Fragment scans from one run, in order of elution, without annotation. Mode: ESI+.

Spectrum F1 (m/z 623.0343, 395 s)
540.008 [100] / 623.033 [98] / 477.988 [35] / 558.013 [29] / 475.994 [25] / 393.965 [21] / 455.990 [21] / 413.977 [15]
415.972 [14] / 331.958 [10] / 540.991 [8] / 351.954 [8] / 457.978 [8] / 337.229 [8] / 289.937 [7] / 478.982 [6]
352.938 [6] / 333.949 [6] / 621.373 [6] / 395.963 [6] / 291.936 [5] / 353.958 [5] / 274.928 [5] / 414.960 [5]
311.949 [5] / 416.970 [4] / 329.958 [4] / 269.936 [4]

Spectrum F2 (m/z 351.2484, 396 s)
349.233 [100] / 351.245 [84] / 184.079 [15] / 264.254 [11] / 105.069 [10] / 195.104 [10] / 163.081 [9] / 243.209 [8]
251.162 [7] / 223.150 [7] / 177.077 [6] / 292.192 [6] / 141.067 [6] / 111.048 [6] / 221.166 [6] / 273.157 [5]
125.010 [5] / 137.064 [5] / 231.057 [5] / 104.082 [5]

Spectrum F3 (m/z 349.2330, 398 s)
349.231 [100] / 347.230 [17] / 264.268 [10] / 287.194 [8] / 195.098 [8] / 161.140 [8] / 319.214 [8] / 238.068 [7]
124.123 [6] / 144.101 [6] / 165.138 [6] / 202.988 [6] / 173.075 [6] / 183.021 [6] / 317.231 [5] / 246.194 [5]
171.075 [5]

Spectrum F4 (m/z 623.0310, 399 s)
540.004 [100] / 623.031 [85] / 477.986 [40] / 337.231 [34] / 558.019 [29] / 393.972 [23] / 475.990 [23] / 331.954 [19]
455.989 [19] / 338.239 [17] / 413.978 [16] / 351.963 [13] / 415.969 [12] / 541.004 [10] / 289.940 [10] / 621.353 [8]
585.384 [8] / 353.958 [8] / 457.984 [7] / 291.937 [7] / 414.969 [7] / 559.016 [7] / 478.986 [7] / 339.242 [7]
329.954 [6] / 309.948 [6] / 395.969 [6] / 311.949 [5]

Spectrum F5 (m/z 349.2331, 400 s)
347.217 [100] / 264.267 [82] / 109.101 [64] / 183.119 [54] / 213.164 [53] / 192.109 [52] / 203.106 [49] / 184.063 [44]
168.154 [43] / 185.097 [43] / 109.081 [42] / 183.137 [41] / 333.174 [41] / 135.115 [38] / 179.024 [38] / 129.095 [38]
246.165 [38] / 347.162 [36]

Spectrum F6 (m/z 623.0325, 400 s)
623.032 [100] / 540.003 [99] / 477.985 [38] / 558.012 [31] / 337.232 [26] / 475.990 [25] / 393.970 [25] / 455.987 [21]
413.972 [18] / 338.237 [16] / 331.949 [14] / 415.963 [14] / 541.001 [13] / 305.209 [10] / 345.204 [9] / 333.949 [9]
395.970 [9] / 287.944 [8] / 373.961 [8] / 289.942 [7] / 290.925 [7] / 457.979 [7] / 621.390 [6] / 269.939 [6]
184.071 [5] / 309.956 [5] / 351.958 [5] / 125.994 [5]

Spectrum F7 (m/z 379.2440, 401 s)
377.227 [100] / 379.242 [68] / 331.194 [4] / 377.130 [4] / 267.121 [3] / 199.118 [3] / 171.087 [3] / 193.110 [2]
318.206 [2] / 153.095 [2] / 159.111 [2] / 167.111 [2] / 255.130 [2] / 296.117 [2] / 347.186 [2] / 141.083 [2]
196.132 [2] / 123.044 [2] / 359.234 [2] / 246.112 [2] / 284.205 [2] / 107.065 [2]

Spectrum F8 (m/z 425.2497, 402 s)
425.250 [100] / 165.091 [16] / 423.277 [10] / 406.394 [9] / 133.108 [7] / 147.082 [6] / 119.089 [6] / 149.098 [5]
145.102 [5] / 195.114 [5] / 109.097 [5] / 252.287 [5] / 423.194 [4] / 183.114 [4] / 422.248 [4] / 315.223 [4]
205.122 [4] / 266.253 [4] / 215.151 [4] / 250.174 [4] / 394.167 [4] / 215.014 [4] / 407.355 [4] / 211.120 [4]
253.150 [4] / 150.131 [4] / 143.082 [3] / 254.198 [3]

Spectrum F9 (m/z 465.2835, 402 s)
465.280 [100] / 463.273 [15] / 463.252 [11] / 137.060 [10] / 307.218 [10] / 171.113 [9] / 333.240 [9] / 189.117 [8]
367.205 [8] / 143.085 [8] / 334.239 [7] / 122.091 [7] / 211.159 [7] / 436.390 [7] / 178.046 [7] / 245.154 [7]
308.190 [7] / 202.111 [6] / 239.125 [6] / 111.050 [6] / 362.308 [6] / 151.078 [6] / 404.299 [6] / 375.134 [6]
153.108 [6] / 176.156 [6] / 181.084 [6] / 157.107 [6]

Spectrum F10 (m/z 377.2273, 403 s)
377.225 [100] / 344.220 [3] / 316.237 [2] / 135.121 [2] / 375.248 [2] / 141.076 [2] / 261.168 [2] / 375.208 [2]
131.082 [2] / 280.236 [2] / 209.117 [1] / 109.060 [1] / 285.197 [1] / 199.143 [1] / 163.007 [1] / 166.096 [1]
344.299 [1] / 331.182 [1] / 184.140 [1] / 231.139 [1] / 319.261 [1] / 148.108 [1] / 349.235 [1] / 172.134 [1]
283.167 [1] / 133.086 [1] / 219.195 [1] / 107.086 [1]

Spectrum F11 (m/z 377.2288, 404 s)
377.228 [100] / 197.122 [6] / 219.147 [4] / 346.225 [4] / 163.074 [4] / 179.156 [4] / 162.074 [4] / 308.335 [4]
177.077 [4] / 97.100 [3] / 121.098 [3] / 200.001 [3] / 164.120 [3] / 157.110 [3] / 149.126 [3] / 266.177 [3]
316.213 [3] / 175.105 [3] / 318.307 [3]

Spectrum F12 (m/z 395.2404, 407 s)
395.239 [100] / 225.109 [44] / 393.244 [16] / 239.126 [11] / 226.110 [11] / 393.201 [10] / 279.160 [9] / 184.067 [9]
253.151 [9] / 139.112 [7] / 105.065 [7] / 159.094 [6] / 197.121 [6] / 319.214 [6] / 265.135 [6] / 167.108 [6]
116.077 [6] / 280.154 [6] / 329.219 [6] / 161.063 [5] / 245.135 [5] / 98.970 [5] / 263.193 [5] / 273.171 [5]
95.088 [5] / 117.071 [5] / 307.248 [5] / 149.143 [5]

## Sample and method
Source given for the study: animalia
Instrument: maXis
Preparation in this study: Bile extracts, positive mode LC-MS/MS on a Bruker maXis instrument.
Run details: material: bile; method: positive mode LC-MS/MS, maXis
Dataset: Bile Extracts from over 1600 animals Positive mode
